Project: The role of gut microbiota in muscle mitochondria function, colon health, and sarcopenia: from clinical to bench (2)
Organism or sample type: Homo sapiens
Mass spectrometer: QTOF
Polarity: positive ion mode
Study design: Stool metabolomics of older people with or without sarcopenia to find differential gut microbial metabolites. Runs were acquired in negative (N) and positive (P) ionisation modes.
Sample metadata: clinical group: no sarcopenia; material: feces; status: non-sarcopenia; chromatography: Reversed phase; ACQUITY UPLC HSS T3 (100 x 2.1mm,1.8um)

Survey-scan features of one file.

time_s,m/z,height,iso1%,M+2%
534,279.2,1.3e3,-,-
534,577.3,5.9e2,-,-
534,318.2,4.4e2,-,-
534,335.2,3.8e2,-,-
535,296.3,5.7e2,-,-
535,354.2,4.7e2,-,-
536,457.3,1.7e3,29,-
536,475.3,1.3e3,-,-
536,439.3,3.1e2,-,-
537,499.3,3.6e2,-,-
538,529.9,4.9e2,-,-
538,967.7,1.0e3,74,-
538,105.0,8.5e2,-,-
538,511.3,4.2e2,-,-
538,480.3,3.9e2,-,-
538,81.1,3.4e2,-,-
538,531.4,3.0e2,-,-
539,391.3,3.7e2,-,-
540,499.4,7.5e2,-,-
540,282.3,1.1e3,-,-
540,322.3,4.4e2,-,-
540,368.3,3.6e2,-,-
541,389.3,7.4e2,-,-
541,349.3,2.8e2,-,-
542,367.3,1.5e3,-,-
542,459.3,4.8e2,-,-
543,517.3,5.6e2,-,-
543,378.2,4.7e2,-,-
543,581.3,4.4e2,-,-
543,335.2,4.1e2,-,-
543,415.3,1.2e3,-,-
543,611.3,7.1e2,-,-
543,205.2,4.1e2,-,-
543,81.0,3.4e2,-,-
544,409.3,9.3e2,-,-
544,513.4,8.8e2,-,-
544,159.0,3.1e2,-,-
545,452.3,6.4e2,-,-
545,491.4,2.9e2,-,-
545,618.4,7.6e2,-,-
545,515.3,3.0e2,-,-
546,499.4,4.4e2,-,-
547,351.2,4.7e2,-,-
547,505.3,4.5e2,-,-
547,459.3,3.9e2,-,-
548,552.3,1.3e3,-,-
548,547.4,4.2e2,-,-
548,500.4,3.2e2,-,-
548,481.3,3.0e2,-,-
548,311.3,6.7e2,-,-
548,573.4,2.9e2,-,-
549,351.2,5.3e2,-,-
549,501.3,3.7e2,-,-
549,499.4,7.4e2,-,-
549,277.2,3.9e2,-,-
549,549.4,2.9e2,-,-
550,351.2,5.6e2,-,-
551,207.2,2.6e2,-,-
552,358.4,1.6e3,-,-
553,473.4,6.4e2,-,-
554,407.3,3.6e2,-,-
554,459.3,3.5e2,-,-
554,326.4,3.1e2,-,-
554,321.2,2.9e2,-,-
554,159.0,2.8e2,-,-
554,356.3,1.1e3,-,-
554,461.4,7.2e2,-,-
554,165.1,5.5e2,-,-
554,229.1,3.0e2,-,-
554,333.2,2.9e2,-,-
555,373.3,5.9e2,-,-
555,457.3,4.2e2,-,-
555,413.3,3.0e2,-,-
555,383.3,6.9e2,-,-
555,423.3,5.2e2,-,-
555,94.0,4.4e2,-,-
556,415.3,5.0e2,-,-
556,293.2,3.9e2,-,-
556,517.3,5.2e2,-,-
556,519.3,5.2e2,-,-
556,505.3,5.0e2,-,-
556,527.3,4.2e2,-,-
556,557.4,3.4e2,-,-
556,595.3,3.4e2,-,-
556,591.4,3.0e2,-,-
557,529.3,6.4e2,-,-
557,575.4,6.1e2,-,-
557,517.3,6.0e2,-,-
557,549.4,5.9e2,-,-
557,789.6,5.5e2,-,-
557,547.4,5.3e2,-,-
557,521.3,4.0e2,-,-
557,545.3,3.9e2,-,-
557,515.3,3.1e2,-,-
557,475.3,3.0e2,-,-
557,497.4,2.9e2,-,-
557,455.3,1.1e3,31,-
557,499.4,7.4e2,36,-
557,577.4,5.0e2,-,-
557,573.4,4.2e2,-,-
557,477.3,3.8e2,-,-
558,481.3,8.0e2,-,-
558,531.4,6.8e2,-,-
558,358.4,7.1e2,-,-
558,469.3,5.2e2,-,-
558,441.4,3.1e2,-,-
558,459.3,2.7e2,-,-
559,298.3,7.5e2,-,-
559,464.3,3.3e2,-,-
559,441.4,3.3e2,-,-
559,89.1,2.8e2,-,-
559,311.3,5.2e2,-,-
559,157.0,2.5e2,-,-
560,181.0,4.4e2,-,-
560,277.2,3.5e2,-,-
561,295.2,6.5e2,-,-
561,380.3,5.4e2,-,-
561,311.3,5.2e2,-,-
561,387.2,4.0e2,-,-
561,405.3,7.7e2,-,-
561,532.3,5.5e2,-,-
561,422.3,3.3e2,-,-
562,427.3,8.4e2,-,-
562,159.0,4.2e2,-,-
562,501.4,7.4e2,-,-
563,281.2,3.6e2,-,-
563,445.3,6.7e2,-,-
564,497.3,5.7e2,-,-
564,457.3,3.9e2,-,-
564,570.5,3.1e2,-,-
564,618.4,7.3e2,51,-
564,293.2,2.8e2,-,-
564,205.1,8.3e2,-,-
565,335.3,1.1e3,-,-
565,403.3,4.5e2,-,-
565,481.3,3.5e2,-,-
565,344.2,3.9e2,-,-
566,404.3,4.7e2,-,-
566,207.2,3.3e2,-,-
567,317.2,7.8e2,-,-
567,130.2,4.0e2,-,-
567,325.2,3.5e2,-,-
567,391.2,5.4e2,-,-
567,526.4,3.0e2,-,-
568,223.2,7.7e2,-,-
569,105.0,8.2e2,-,-
569,81.1,2.3e2,-,-
570,425.3,9.4e2,-,-
570,443.4,1.4e3,39,-
570,501.4,1.2e3,34,-
571,81.0,4.4e2,-,-
571,461.4,3.8e2,-,-
571,459.3,3.8e2,-,-
571,207.2,3.1e2,-,-
572,487.4,1.6e3,33,-
572,279.2,8.3e2,-,-
572,453.3,4.9e2,-,-
573,441.3,4.9e2,-,-
574,497.4,1.7e3,29,-
574,301.1,7.1e2,-,-
574,486.4,3.1e2,-,-
575,149.0,8.0e2,-,-
576,531.4,3.1e2,-,-
577,341.2,8.4e2,-,-
577,229.1,3.4e2,-,-
577,529.3,2.9e2,-,-
577,149.1,8.8e2,-,-
577,108.0,6.4e2,-,-
578,277.2,1.1e3,-,-
578,341.2,9.3e2,-,-
578,455.3,7.6e2,-,-
578,358.3,5.8e2,-,-
578,476.3,4.6e2,-,-
579,481.3,3.2e2,-,-
580,463.3,4.4e2,-,-
581,353.3,5.6e2,-,-
581,459.3,4.2e2,-,-
581,281.2,3.7e2,-,-
581,425.3,2.9e2,-,-
581,452.3,2.8e2,-,-
582,403.3,5.9e2,-,-
582,499.4,4.9e2,-,-
582,483.3,4.2e2,-,-
582,527.3,3.3e2,-,-
582,283.3,3.2e2,-,-
582,427.4,4.3e2,-,-
582,409.3,3.0e2,-,-
582,526.4,2.9e2,-,-
583,529.3,7.3e2,-,-
583,577.4,7.1e2,-,-
583,547.4,4.5e2,-,-
583,479.3,3.6e2,-,-
583,539.3,1.2e3,-,-
583,531.4,1.1e3,28,-
583,504.3,3.2e2,-,-
583,629.4,3.0e2,-,-
583,631.5,2.8e2,-,-
584,493.3,9.8e2,-,-
584,560.4,3.6e2,-,-
584,869.6,1.2e3,53,-
584,341.3,1.1e3,-,-
584,557.4,8.5e2,-,-
584,457.3,5.9e2,-,-
584,509.3,2.7e2,-,-
585,415.3,1.7e3,29,-
585,775.6,1.6e3,51,-
585,857.5,1.4e3,63,-
585,505.3,1.4e3,30,-
585,587.4,4.6e2,-,-
585,532.4,3.6e2,-,-
585,519.3,3.6e2,-,-
586,515.3,8.9e2,-,-
586,521.3,7.3e2,-,-
586,897.5,7.2e2,63,-
586,521.2,6.1e2,-,-
586,559.4,4.5e2,-,-
586,507.3,4.5e2,-,-
586,585.4,3.5e2,-,-
586,603.4,3.4e2,-,-
586,503.3,1.2e3,-,-
586,549.4,7.5e2,-,-
586,495.3,6.3e2,-,-
586,647.4,3.6e2,-,-
586,555.4,3.5e2,-,-
586,545.3,3.2e2,-,-
587,575.4,6.5e2,-,-
587,573.4,4.3e2,-,-
587,513.4,3.7e2,-,-
587,579.4,3.5e2,-,-
587,411.3,3.2e2,-,-
588,487.3,1.7e3,-,-
588,421.3,1.5e3,-,-
588,297.2,4.9e2,-,-
588,205.1,4.7e2,-,-
588,295.2,3.9e2,-,-
588,499.4,3.4e2,-,-
588,463.3,3.1e2,-,-
588,185.1,1.2e3,-,-
588,399.4,1.2e3,-,-
588,87.0,1.1e3,-,-
589,401.3,7.3e2,-,-
589,441.3,3.9e2,-,-
589,445.3,3.1e2,-,-
589,411.4,1.8e3,37,-
589,345.2,9.4e2,-,-
589,349.3,7.3e2,-,-
589,149.1,6.6e2,-,-
589,319.2,4.6e2,-,-
589,405.3,4.4e2,-,-
589,507.4,3.0e2,-,-
590,441.3,6.2e2,-,-
590,265.3,9.9e2,-,-
590,427.2,9.1e2,37,-
590,485.3,8.6e2,38,-
590,488.4,5.8e2,-,-
590,551.4,4.3e2,-,-
590,81.0,3.0e2,-,-
591,517.3,7.2e2,-,-
591,352.2,6.6e2,-,-
591,501.3,6.3e2,-,-
591,645.5,5.4e2,-,-
591,467.3,4.0e2,-,-
591,481.3,4.0e2,-,-
591,497.4,3.6e2,-,-
591,466.3,5.3e2,-,-
591,499.4,4.9e2,-,-
591,477.3,4.2e2,-,-
592,639.5,3.8e2,-,-
592,532.4,3.1e2,-,-
592,552.3,9.3e2,-,-
592,361.3,5.2e2,-,-
593,429.4,1.1e3,-,-
593,339.3,9.8e2,-,-
593,485.4,6.4e2,-,-
593,321.3,3.4e2,-,-
593,427.4,1.2e3,37,-
593,425.3,3.9e2,-,-
593,459.3,3.3e2,-,-
594,297.2,3.9e2,-,-
594,591.4,3.2e2,-,-
594,595.3,2.5e2,-,-
594,533.4,5.9e2,-,-
594,567.3,5.3e2,-,-
594,457.3,4.7e2,-,-
594,511.3,3.2e2,-,-
594,502.4,3.0e2,-,-
594,159.0,3.0e2,-,-
595,417.3,1.6e3,27,-
595,471.3,5.9e2,-,-
595,501.4,5.2e2,-,-
595,324.3,9.2e2,-,-
595,417.3,4.7e2,-,-
595,455.3,3.2e2,-,-
596,459.3,3.6e2,-,-
597,87.0,1.2e3,-,-
598,305.2,4.0e2,-,-
599,427.2,9.5e2,-,-
599,569.3,9.4e2,35,-
599,105.0,5.3e2,-,-
599,390.3,4.0e2,-,-
600,688.5,5.5e2,-,-
600,409.3,2.8e2,-,-
600,461.4,2.7e2,-,-
600,645.5,3.0e2,-,-
601,159.0,3.1e2,-,-
602,605.4,3.9e2,-,-
602,644.5,8.6e2,-,-
602,553.4,3.6e2,-,-
602,425.4,3.6e2,-,-
602,526.4,3.2e2,-,-
603,600.5,1.4e3,30,-
603,419.3,1.1e3,-,-
604,441.3,1.1e3,-,-
604,471.3,6.0e2,-,-
604,447.4,3.3e2,-,-
604,569.3,1.2e3,31,-
605,299.3,1.2e3,-,-
605,281.2,1.3e3,-,-
605,363.3,8.1e2,-,-
605,746.5,7.4e2,46,-
605,641.5,3.8e2,-,-
606,343.2,1.2e3,-,-
606,556.4,1.7e3,30,-
606,413.4,4.8e2,-,-
606,561.4,4.8e2,-,-
606,732.5,4.1e2,-,-
607,702.5,1.7e3,35,-
607,707.5,6.0e2,-,-
607,435.4,4.3e2,-,-
607,358.3,3.6e2,-,-
607,463.3,2.5e2,-,-
607,323.2,5.9e2,-,-
607,159.0,3.2e2,-,-
608,485.3,1.5e3,31,-
608,517.4,6.7e2,-,-
608,663.4,9.1e2,-,-
609,688.5,3.7e2,-,-
609,445.3,1.7e3,29,-
609,473.3,1.0e3,-,-
609,529.3,2.5e2,-,-
610,424.4,1.6e3,-,-
610,619.4,1.1e3,-,-
610,283.3,4.5e2,-,-
610,195.1,3.7e2,-,-
610,533.4,2.5e2,-,-
611,425.4,8.0e2,-,-
611,575.4,7.4e2,-,-
611,447.4,3.6e2,-,-
611,81.0,3.5e2,-,-
611,239.1,3.0e2,-,-
611,429.3,1.3e3,27,-
612,425.3,3.8e2,-,-
612,341.3,3.3e2,-,-
612,380.3,7.8e2,-,-
612,385.3,7.7e2,-,-
613,151.1,3.5e2,-,-
613,89.1,3.1e2,-,-
613,443.4,9.9e2,-,-
613,420.3,9.8e2,-,-
613,618.4,7.2e2,-,-
614,501.4,1.3e3,38,-
614,407.3,3.0e2,-,-
614,229.1,2.6e2,-,-
615,163.1,4.8e2,-,-
615,557.4,2.4e2,-,-
615,395.3,5.7e2,-,-
615,373.3,4.3e2,-,-
616,574.3,7.1e2,-,-
616,401.3,4.0e2,-,-
616,108.0,6.3e2,-,-
616,497.4,3.9e2,-,-
617,501.4,7.0e2,-,-
617,205.1,7.2e2,-,-
618,207.2,3.3e2,-,-
619,559.4,2.8e2,-,-
619,452.3,3.1e2,-,-
620,471.3,2.8e2,-,-
620,336.3,1.2e3,24,-
620,280.3,1.1e3,-,-
620,360.3,4.8e2,-,-
620,469.3,4.4e2,-,-
620,376.3,4.3e2,-,-
620,600.5,3.6e2,-,-
620,447.3,3.1e2,-,-
621,448.4,6.3e2,-,-
621,436.3,1.2e3,26,-
623,600.4,3.0e2,-,-
623,427.4,4.0e2,-,-
623,300.3,3.1e2,-,-
624,426.3,5.1e2,-,-
624,463.3,4.1e2,-,-
624,549.4,3.0e2,-,-
625,557.4,2.6e2,-,-
626,427.4,3.0e2,-,-
627,539.3,1.2e3,36,-
627,441.3,5.4e2,-,-
627,159.0,3.8e2,-,-
627,223.2,3.5e2,-,-
628,529.9,4.2e2,-,-
628,229.1,3.7e2,-,-
